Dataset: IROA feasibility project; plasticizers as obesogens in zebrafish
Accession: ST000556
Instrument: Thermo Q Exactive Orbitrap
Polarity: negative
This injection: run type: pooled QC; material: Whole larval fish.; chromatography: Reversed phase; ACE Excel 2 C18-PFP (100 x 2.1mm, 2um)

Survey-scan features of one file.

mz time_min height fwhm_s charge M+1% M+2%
248.902 11.53 1.7e5 3 1 10 11
92.025 11.53 1.0e5 8 - - -
385.238 11.53 7.7e4 2 1 28 -
255.160 11.53 8.8e4 4 1 16 -
477.170 11.54 1.1e5 3 1 29 -
471.152 11.54 7.8e4 2 1 25 -
437.292 11.56 1.0e5 2 1 28 -
213.114 11.58 2.3e5 3 1 13 -
171.082 11.58 8.6e4 2 1 15 -
373.223 11.60 7.6e4 4 1 22 -
242.943 11.61 1.3e5 35 1 6 2
179.071 11.61 8.0e4 3 1 14 -
299.186 11.62 1.1e5 3 1 19 -
248.091 11.63 7.8e4 2 1 10 -
164.927 11.64 8.5e4 55 - - -
484.268 11.66 7.6e4 2 1 28 -
89.024 11.66 8.2e4 5 - - -
253.144 11.67 1.4e5 3 1 17 -
397.221 11.67 1.0e5 4 1 20 -
279.124 11.67 5.1e5 2 1 18 2
481.280 11.68 3.6e5 2 1 29 8
92.007 11.68 8.1e4 4 - - -
329.196 11.70 3.7e5 3 1 21 3
373.223 11.71 1.2e5 3 1 19 -
399.203 11.73 9.7e4 2 1 23 -
507.224 11.75 2.8e5 2 1 26 6
223.061 11.75 1.2e5 3 1 26 -
213.114 11.75 7.6e4 3 1 14 -
369.190 11.76 3.5e5 2 1 21 2
112.989 11.76 7.2e4 6 - - -
337.179 11.76 8.5e4 2 1 16 31
201.150 11.77 1.5e5 3 1 13 -
491.189 11.77 9.1e4 3 1 25 -
215.166 11.77 1.4e5 3 1 13 -
92.007 11.77 9.1e4 4 - - -
425.182 11.78 3.4e5 3 1 26 5
311.187 11.78 9.2e4 2 1 23 -
89.024 11.78 8.7e4 6 - - -
193.087 11.79 8.5e4 3 1 13 -
399.203 11.79 1.8e5 2 1 20 -
92.007 11.80 8.7e4 5 - - -
445.244 11.81 1.0e5 5 1 24 6
253.144 11.81 1.1e5 3 1 15 -
583.256 11.82 2.5e5 3 1 40 9
89.024 11.84 7.5e4 5 - - -
376.226 11.85 1.4e5 2 1 21 2
257.176 11.86 8.5e4 3 1 14 -
267.161 11.86 7.5e4 3 1 16 -
287.222 11.86 1.6e5 2 1 17 -
301.201 11.86 2.1e5 2 1 19 -
347.161 11.87 2.3e5 2 1 20 3
273.087 11.87 1.2e5 2 1 16 -
311.222 11.87 7.7e4 3 1 25 -
207.139 11.87 7.4e4 3 1 16 -
341.196 11.88 5.0e5 3 1 19 3
112.989 11.89 6.3e4 4 - - -
112.989 11.93 6.2e4 2 - - -
89.024 11.93 7.0e4 3 - - -
401.219 11.94 1.9e5 3 1 25 5
373.223 11.95 7.6e4 2 1 25 -
437.293 11.96 1.3e5 3 1 28 5
235.134 11.96 8.6e4 3 1 18 -
387.239 11.96 7.2e4 4 1 25 -
391.285 11.96 1.3e5 3 1 27 -
89.024 11.96 7.9e4 4 - - -
413.217 11.97 1.1e5 7 1 24 5
309.074 11.98 3.7e5 2 1 17 2
309.170 12.01 2.0e5 3 1 19 -
89.024 12.01 7.4e4 2 - - -
434.221 12.02 2.0e5 2 1 27 4
257.176 12.02 1.7e5 2 1 16 -
213.149 12.04 1.8e5 3 1 14 -
89.024 12.06 7.8e4 2 - - -
112.989 12.06 6.3e4 6 - - -
366.900 12.06 9.4e4 2 1 12 85
343.213 12.07 2.6e5 2 1 19 3
505.204 12.07 1.1e5 4 1 26 7
92.007 12.07 9.2e4 41 - - -
160.842 12.07 6.3e4 10 - - -
85.004 12.11 1.4e5 40 1 2 -
341.195 12.11 1.1e5 2 1 18 -
158.037 12.11 7.4e4 2 1 13 -
236.141 12.11 7.0e4 3 1 15 -
112.989 12.11 6.4e4 2 - - -
297.074 12.12 5.3e5 2 1 16 2
365.061 12.12 1.1e5 2 1 17 -
169.066 12.12 7.6e4 2 - - -
361.163 12.12 2.5e5 2 1 20 3
236.105 12.12 9.7e4 2 1 16 -
221.154 12.12 8.4e4 2 1 16 -
83.025 12.12 7.5e4 84 - - -
89.024 12.13 8.0e4 4 - - -
92.025 12.14 1.2e5 34 1 5 -
104.954 12.14 7.2e4 74 - - -
343.213 12.16 1.5e5 3 1 26 2
335.112 12.16 1.2e5 2 1 15 -
315.180 12.17 5.2e5 2 1 18 3
89.024 12.18 7.3e4 4 - - -
269.177 12.18 1.0e5 3 1 17 -
227.129 12.20 2.2e5 3 1 13 -
207.139 12.20 2.1e5 3 1 14 -
398.935 12.20 1.6e5 2 1 7 5
346.974 12.22 6.4e4 3 1 10 -
412.966 12.23 5.1e5 3 1 8 1
368.975 12.23 3.3e5 3 1 7 -
619.287 12.23 6.9e4 2 1 30 8
243.196 12.24 7.3e4 2 1 17 -
383.205 12.24 7.8e4 2 1 21 -
397.222 12.24 1.2e5 2 1 21 -
140.986 12.25 7.1e4 129 - - -
313.239 12.27 6.9e4 3 1 22 -
437.292 12.30 3.3e5 2 1 28 5
441.248 12.32 1.3e5 3 1 26 4
92.025 12.33 1.1e5 13 - - -
89.024 12.33 7.8e4 4 - - -
595.290 12.33 2.5e5 2 1 32 7
415.232 12.33 1.0e5 2 1 26 5
190.928 12.34 2.0e5 74 - - -
435.296 12.35 1.1e5 2 1 23 -
89.024 12.35 6.8e4 1 - - -
619.287 12.36 4.7e5 2 1 32 8
89.024 12.37 7.3e4 6 - - -
309.170 12.38 9.9e4 5 - - -
519.219 12.38 8.3e4 3 1 26 -
179.071 12.39 1.3e5 3 1 12 -
459.273 12.41 7.5e4 2 1 24 -
391.286 12.42 4.5e5 2 1 27 4
437.293 12.42 2.2e5 2 1 30 5
512.300 12.43 1.8e5 3 1 28 6
378.242 12.43 2.7e5 2 1 21 3
473.275 12.46 1.0e5 2 1 25 -
227.129 12.46 2.3e5 3 1 14 -
146.966 12.48 7.5e4 47 - - -
89.024 12.49 7.1e4 9 - - -
498.262 12.50 7.6e4 2 1 29 8
271.192 12.50 6.8e4 2 1 16 -
309.170 12.51 2.0e5 3 1 18 -
439.233 12.53 1.2e5 3 1 27 -
429.248 12.53 7.1e4 3 1 23 3
374.244 12.54 4.7e5 3 1 23 3
297.152 12.54 1.7e5 9 - - -
225.150 12.54 8.3e4 2 1 18 -
785.475 12.55 8.1e4 2 1 52 37
441.248 12.55 9.7e4 4 1 29 7
437.240 12.55 7.5e4 3 1 29 -
92.007 12.56 8.4e4 5 - - -
146.939 12.56 1.6e5 102 - - -
191.107 12.58 3.0e5 3 1 14 -
586.314 12.59 9.3e4 3 1 35 8
474.262 12.59 8.6e4 2 1 20 -
580.288 12.60 1.4e5 3 1 27 7
502.272 12.60 6.5e4 3 1 26 32
307.116 12.61 9.1e4 3 1 16 -
498.261 12.62 1.2e5 2 1 30 5
621.301 12.62 7.9e4 2 1 30 7
255.197 12.63 1.2e5 4 1 16 -
92.007 12.64 7.0e4 2 - - -
171.139 12.66 8.4e4 3 1 12 -
102.956 12.66 1.9e5 73 - - -
248.960 12.66 1.5e5 55 1 6 -
316.947 12.66 8.6e4 18 - - -
180.973 12.67 1.7e5 73 - - -
129.976 12.67 1.3e5 8 - - -
146.966 12.67 9.7e4 6 - - -
215.165 12.67 8.2e4 3 1 13 -
538.316 12.68 2.0e5 3 1 28 5
112.989 12.68 7.1e4 7 - - -
311.187 12.68 4.4e5 2 1 21 3
562.314 12.68 3.3e5 2 1 28 6
92.025 12.69 1.2e5 19 - - -
89.024 12.69 6.9e4 14 - - -
160.842 12.70 1.1e5 3 - - -
586.314 12.71 4.8e5 3 1 31 6
329.233 12.71 2.9e5 3 1 20 3
984.576 12.71 6.3e4 2 1 56 10
479.243 12.71 3.2e5 2 1 27 32
909.516 12.71 2.1e5 2 1 48 16
297.152 12.71 1.6e5 4 - - -
506.261 12.71 1.3e5 2 1 24 -
931.500 12.71 9.8e4 2 1 44 19
162.839 12.71 9.6e4 4 - - -
315.254 12.72 1.4e5 3 1 19 -
527.218 12.72 6.7e4 3 - - -
432.314 12.72 6.6e4 2 1 28 -
533.233 12.72 1.7e5 3 - - -
450.263 12.73 8.2e4 2 1 31 -
92.007 12.73 9.4e4 5 - - -
286.145 12.74 3.6e5 2 1 20 3
556.323 12.74 9.5e4 2 1 34 -
239.129 12.74 9.3e4 3 1 13 -
239.165 12.75 9.0e4 2 1 16 -
92.007 12.77 8.3e4 5 - - -
361.163 12.77 4.2e5 2 1 21 3
85.004 12.77 1.4e5 48 - - -
119.947 12.77 6.3e4 18 - - -
449.254 12.79 3.6e5 3 1 29 6
315.254 12.79 3.4e5 3 1 20 2
597.306 12.79 1.2e5 2 1 24 7
91.022 12.80 6.6e4 3 - - -
606.303 12.84 1.6e5 3 1 28 6
